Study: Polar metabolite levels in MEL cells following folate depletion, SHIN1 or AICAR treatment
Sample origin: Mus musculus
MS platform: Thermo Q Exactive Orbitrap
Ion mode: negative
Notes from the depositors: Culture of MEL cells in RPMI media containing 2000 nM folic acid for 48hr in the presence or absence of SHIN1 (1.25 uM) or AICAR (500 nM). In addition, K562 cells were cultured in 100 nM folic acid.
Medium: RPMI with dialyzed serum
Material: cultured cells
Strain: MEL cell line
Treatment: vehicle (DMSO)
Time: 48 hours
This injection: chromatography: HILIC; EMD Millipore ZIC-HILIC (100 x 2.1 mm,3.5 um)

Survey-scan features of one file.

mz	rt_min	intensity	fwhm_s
94.980	0.33	4.8e6	10
106.041	0.43	2.7e6	4
106.041	1.03	1.7e6	7
94.980	1.08	4.8e6	22
106.041	1.25	1.3e6	6
819.521	1.62	1.4e6	9
747.520	1.65	1.1e6	16
885.553	1.67	1.2e6	17
106.041	1.74	1.7e6	10
298.943	1.79	4.9e7	7
94.980	1.79	5.0e6	41
283.264	1.79	4.5e6	12
265.147	1.79	4.0e6	9
792.543	1.79	2.3e6	22
818.558	1.79	1.9e6	20
846.591	1.79	1.2e6	27
374.245	1.82	1.1e7	12
255.232	1.82	8.1e6	12
820.573	1.82	1.9e6	45
109.040	1.94	1.1e6	6
257.030	1.98	1.1e6	9
214.035	2.01	1.8e6	12
157.123	2.03	8.4e6	9
94.980	2.03	5.4e6	22
165.041	2.03	4.5e6	7
106.041	2.06	3.9e6	12
171.139	2.06	2.5e6	13
143.108	2.11	7.5e6	10
307.112	2.15	4.3e6	9
242.176	2.18	2.5e6	9
89.024	2.18	1.2e6	9
129.092	2.20	1.4e7	7
259.045	2.20	1.7e6	9
489.088	2.20	1.4e6	9
158.046	2.23	2.5e6	7
346.041	2.23	1.4e6	7
216.051	2.25	1.3e7	7
262.056	2.25	5.1e6	7
156.030	2.25	3.9e6	7
169.062	2.25	2.5e6	7
197.057	2.25	2.4e6	7
184.025	2.25	2.0e6	10
289.056	2.25	1.4e6	7
188.056	2.25	1.3e6	7
115.076	2.27	1.1e7	7
223.036	2.27	2.2e6	9
202.035	2.27	2.1e6	9
237.124	2.27	1.2e6	10
228.015	2.30	4.6e6	12
99.009	2.30	4.3e6	12
212.020	2.30	1.9e6	14
221.066	2.30	1.7e6	27
145.014	2.30	1.2e6	14
183.041	2.32	9.4e6	12
201.040	2.42	2.7e6	19
182.046	2.42	1.3e6	19
240.051	2.47	2.2e6	22
193.025	2.47	1.6e6	16
139.051	2.49	1.4e6	13
173.056	2.51	2.6e6	12
197.056	2.51	1.7e6	16
153.030	2.54	2.1e6	13
167.046	2.54	1.4e6	19
106.041	2.61	1.2e6	6
91.022	2.63	2.9e6	7
125.035	2.68	9.4e7	10
192.066	2.68	5.7e6	27
275.040	2.68	2.2e6	17
229.035	2.68	1.1e6	19
245.030	2.80	6.0e6	17
169.062	2.80	4.0e6	14
256.046	2.80	3.6e6	17
204.051	2.80	2.5e6	19
253.046	2.80	1.4e6	23
144.030	2.82	5.9e6	21
129.019	2.82	2.5e6	21
84.009	2.82	2.1e6	21
161.009	2.82	2.0e6	24
101.024	2.82	1.2e6	52
106.041	2.92	2.2e6	9
109.040	2.92	1.1e6	17
105.019	2.94	2.0e7	13
155.046	2.97	1.1e7	14
128.035	2.97	1.3e6	11
186.040	2.99	1.6e6	24
75.009	2.99	1.5e6	23
133.014	2.99	1.5e6	19
367.052	2.99	1.4e6	11
101.061	2.99	1.3e6	24
157.062	2.99	1.2e6	19
114.019	3.02	3.1e6	20
419.064	3.04	1.7e7	11
157.014	3.04	1.5e7	13
190.035	3.04	4.3e6	16
418.067	3.04	4.2e6	11
213.051	3.04	2.3e6	23
172.025	3.04	1.7e6	13
183.041	3.04	1.1e6	29
205.035	3.06	2.2e7	14
129.019	3.06	1.7e7	13
173.009	3.06	2.9e6	13
99.009	3.06	2.8e6	13
143.035	3.06	1.2e6	13
85.029	3.06	1.2e6	13
106.041	3.09	2.0e6	10
115.003	3.11	1.8e6	19
405.048	3.11	1.4e6	13
231.031	3.11	1.1e6	13
121.029	3.13	7.7e6	16
101.032	3.18	1.2e6	11
303.035	3.21	1.6e6	19
174.040	3.23	9.8e6	23
285.025	3.23	1.7e6	19
297.072	3.23	1.4e6	24
259.045	3.25	1.2e7	14
158.009	3.25	6.6e6	21
367.088	3.25	1.3e6	26
110.024	3.25	1.1e6	16
215.019	3.30	1.5e6	14
185.057	3.35	5.9e6	16
130.998	3.35	2.5e6	13
187.025	3.37	5.9e7	17
89.024	3.37	9.3e6	6
94.980	3.37	7.7e6	123
119.035	3.37	6.5e6	9
283.057	3.37	5.3e6	21
111.009	3.37	5.0e6	19
321.063	3.37	3.7e6	10
159.030	3.37	2.0e6	14
172.958	3.37	1.4e6	6
99.009	3.40	9.3e6	7
383.047	3.40	2.3e6	19
119.035	3.44	7.3e6	13
106.041	3.44	4.5e6	6
135.030	3.47	5.4e7	11
117.019	3.47	2.6e7	13
235.046	3.47	3.5e6	10
363.074	3.47	1.2e6	13
89.024	3.49	2.3e7	11
161.009	3.49	1.7e7	13
191.019	3.49	1.1e7	23
71.014	3.49	5.4e6	13
307.084	3.49	1.8e6	16
72.993	3.52	1.2e6	19
188.020	3.56	1.0e7	24
153.067	3.56	4.8e6	14
315.035	3.56	2.4e6	26
155.994	3.56	1.9e6	23
429.052	3.56	1.6e6	16
135.056	3.56	1.6e6	29
203.019	3.59	5.3e7	21
395.047	3.59	1.3e7	14
145.014	3.59	1.1e7	37
123.056	3.59	3.9e6	14
212.020	3.59	3.0e6	16
121.040	3.59	2.8e6	14
379.069	3.59	2.3e6	16
202.012	3.59	2.3e6	19
335.079	3.59	2.0e6	7
115.003	3.59	1.9e6	9
154.014	3.59	1.8e6	13
127.003	3.59	1.8e6	16
392.047	3.59	1.7e6	16
106.041	3.61	2.9e6	7
316.067	3.66	6.7e6	33
204.023	3.66	4.2e6	21
424.073	3.66	1.7e6	16
111.056	3.68	1.2e7	13
81.046	3.71	1.2e6	16
106.041	3.78	4.5e6	10
109.040	3.78	1.7e6	20
425.057	3.78	1.5e6	20
129.019	3.82	5.4e6	13
334.078	3.82	3.3e6	33
175.025	3.82	3.0e6	32
345.046	3.82	2.9e6	21
250.056	3.82	2.2e6	33
215.067	3.92	1.3e7	14
185.009	3.92	9.6e6	20
220.046	3.92	4.9e6	56
75.009	3.94	6.5e6	7
103.004	4.02	1.0e7	9
144.030	4.04	2.9e6	34
75.009	4.09	3.4e7	7
103.003	4.09	2.1e7	4
160.025	4.09	2.3e6	53
156.030	4.11	4.4e6	44
106.041	4.16	3.7e6	7
245.030	4.18	1.5e6	27
130.998	4.21	1.8e6	10
103.004	4.23	4.9e7	6
75.009	4.25	1.0e8	10
106.041	4.25	4.2e6	6
200.020	4.25	1.7e6	43
422.094	4.30	3.1e6	40
346.078	4.30	2.0e6	33
133.014	4.30	1.9e6	43
104.007	4.33	3.7e6	7
141.067	4.33	2.8e6	9
107.036	4.35	1.2e6	10
89.024	4.37	7.1e6	10
76.012	4.37	4.2e6	21
277.020	4.37	1.2e6	28
75.009	4.44	1.9e8	24
103.003	4.44	1.5e8	9
89.024	4.47	1.4e7	6
77.013	4.47	1.6e6	27
133.014	4.49	5.3e6	10
142.998	4.49	3.4e6	14
154.998	4.49	3.2e6	27
215.067	4.51	5.1e6	17
130.998	4.51	4.9e6	24
219.014	4.51	3.9e6	21
71.014	4.56	3.1e6	9
142.998	4.56	2.8e6	7
75.006	4.56	1.2e6	20
103.003	4.59	1.1e8	10
409.026	4.59	1.5e6	13
76.012	4.61	4.1e6	7
251.040	4.61	1.1e6	17
117.019	4.66	5.1e7	9
74.001	4.66	3.8e6	9
133.014	4.68	1.5e7	9
72.993	4.68	1.5e7	13
161.009	4.68	8.7e6	18
99.009	4.68	3.4e6	9
129.019	4.68	3.3e6	20
89.024	4.70	7.2e7	13
189.004	4.70	2.9e7	17
379.015	4.70	1.4e7	16
411.041	4.70	6.3e6	20
362.041	4.70	6.1e6	17
363.037	4.73	2.5e7	16
275.021	4.73	4.0e6	14
186.040	4.73	2.7e6	18
110.975	4.73	1.7e6	11
291.052	4.73	1.2e6	17
94.980	4.75	5.9e6	14
142.014	4.75	1.4e6	9
115.003	4.78	5.0e6	13
106.041	4.78	3.4e6	6
117.019	4.80	6.9e7	14
89.024	4.80	6.4e7	6
221.030	4.80	5.1e7	21
443.067	4.80	2.5e7	21
149.045	4.80	1.4e7	20
71.014	4.80	1.0e7	13
135.030	4.80	8.3e6	21
190.035	4.80	2.6e6	23
218.103	4.80	1.8e6	28
451.053	4.82	2.7e7	17
450.057	4.82	6.5e6	17
565.086	4.82	4.9e6	20
465.049	4.82	4.2e6	26
335.062	4.82	2.8e6	27
142.014	4.82	2.1e6	27
480.080	4.82	2.0e6	16
564.089	4.82	1.1e6	20
89.024	4.89	7.1e7	21
173.009	4.92	2.4e6	30
391.032	4.92	1.3e6	17
174.099	4.94	8.6e6	16
250.056	4.94	2.4e6	33
137.035	4.97	2.1e6	14
75.009	5.06	3.0e6	16
128.035	5.08	2.0e6	89
94.980	5.11	5.9e6	63
105.019	5.11	4.3e6	46
261.042	5.18	3.1e6	20
146.046	5.18	1.8e6	53
349.058	5.18	1.4e6	6
316.067	5.23	3.8e6	45
334.078	5.23	1.6e6	39
202.035	5.23	1.2e6	49
106.041	5.32	1.4e6	10
147.030	5.42	6.3e6	17
171.077	5.42	5.5e6	16
289.037	5.42	1.7e6	14
220.046	5.42	1.3e6	72
109.041	5.47	2.3e6	22
127.051	5.49	3.0e6	13
319.048	5.52	1.1e6	17
130.087	5.56	1.2e7	19
137.104	5.56	6.8e6	19
89.024	5.64	1.2e7	16
107.036	5.64	1.2e6	6
89.024	5.73	1.1e7	6
106.041	5.97	1.4e6	12
89.024	6.09	1.3e7	7
289.037	6.14	1.5e6	16
111.009	6.26	1.5e6	24
190.035	6.26	1.5e6	29
99.009	6.26	1.4e6	37
233.030	6.26	1.4e6	49
177.040	6.26	1.2e6	30
129.019	6.28	7.0e6	36
200.020	6.28	5.1e6	49
191.019	6.28	4.7e6	45
254.015	6.28	3.6e6	33
392.047	6.28	3.0e6	27
147.030	6.28	1.4e6	32
355.052	6.31	3.7e6	35
142.998	6.31	1.4e6	29
347.025	6.31	1.3e6	22
201.088	6.38	4.0e6	16
106.041	6.40	1.2e6	6
163.025	6.48	1.2e7	70
187.042	6.52	1.1e7	14
186.045	6.52	2.5e6	13
89.024	6.55	1.3e7	26
261.042	6.55	3.3e6	43
89.024	6.64	1.3e7	19
306.063	7.09	1.6e6	15
307.067	7.24	1.3e6	16
269.077	7.28	7.9e6	11
122.085	7.28	2.1e6	16
128.035	7.32	2.2e7	11
159.030	7.32	1.7e7	11
375.057	7.32	1.2e7	9
173.009	7.32	4.5e6	28
186.017	7.32	3.9e6	11
157.014	7.32	2.4e6	11
146.009	7.32	2.0e6	11
185.009	7.32	1.6e6	9
250.056	7.32	1.5e6	11
98.001	7.32	1.5e6	9
173.026	7.32	1.4e6	9
287.021	7.32	1.3e6	9
74.025	7.32	1.3e6	11
83.014	7.32	1.2e6	11
187.024	7.35	3.8e8	9
175.024	7.35	7.6e7	11
159.010	7.35	4.6e7	9
154.998	7.35	4.3e7	11
169.014	7.35	2.2e7	11
127.003	7.35	1.4e7	11
158.014	7.35	1.1e7	9
363.057	7.35	4.5e6	9
260.021	7.35	4.1e6	9
111.009	7.35	3.6e6	11
203.019	7.35	2.8e6	11
223.046	7.35	2.5e6	9
147.030	7.35	2.0e6	14
271.026	7.35	1.8e6	9
259.025	7.35	1.8e6	9
172.025	7.35	1.7e6	11
408.059	7.35	1.7e6	9
124.988	7.35	1.6e6	11
118.014	7.35	1.6e6	11
143.035	7.35	1.6e6	9
307.048	7.35	1.5e6	9
207.051	7.35	1.5e6	11
141.019	7.35	1.4e6	11
101.024	7.35	1.3e6	11
364.051	7.35	1.3e6	11
174.017	7.35	1.2e6	11
132.030	7.35	1.2e6	14
399.078	7.35	1.2e6	7
142.998	7.39	1.3e7	14
176.020	7.39	1.2e7	14
352.052	7.39	3.9e6	9
304.067	7.39	3.2e6	11
99.009	7.39	2.6e6	9
337.041	7.39	1.9e6	9
283.057	7.39	1.1e6	16
114.056	7.43	1.6e7	18
104.035	7.43	1.2e7	9
376.032	7.43	2.1e6	11
375.037	7.43	2.0e6	9
120.070	7.43	1.4e6	16
275.021	7.43	1.1e6	11
115.003	7.47	4.3e7	11
130.998	7.47	2.1e6	14
349.022	7.47	1.2e6	9
191.019	7.51	2.3e7	14
129.019	7.51	1.2e7	14
105.019	7.51	4.8e6	7
391.032	7.51	4.3e6	9
228.999	7.51	2.4e6	14
383.047	7.51	2.0e6	9
205.035	7.54	3.4e6	11
245.077	7.54	2.2e6	16
305.032	7.58	4.1e6	11
145.014	7.58	4.1e6	18
180.066	7.58	3.6e6	14
174.040	7.58	2.1e6	14
190.094	7.62	5.3e6	14
352.088	7.62	3.7e6	41
261.061	7.62	1.9e6	18
217.035	7.62	1.4e6	14
105.019	7.66	3.8e8	9
219.031	7.70	1.4e8	21
218.035	7.70	3.4e7	21
105.024	7.70	1.7e6	11
234.991	7.70	1.2e6	14
106.022	7.73	1.9e7	14
253.002	7.73	6.9e6	16
341.018	7.73	5.2e6	14
107.023	7.73	4.9e6	14
105.023	7.73	4.2e6	14
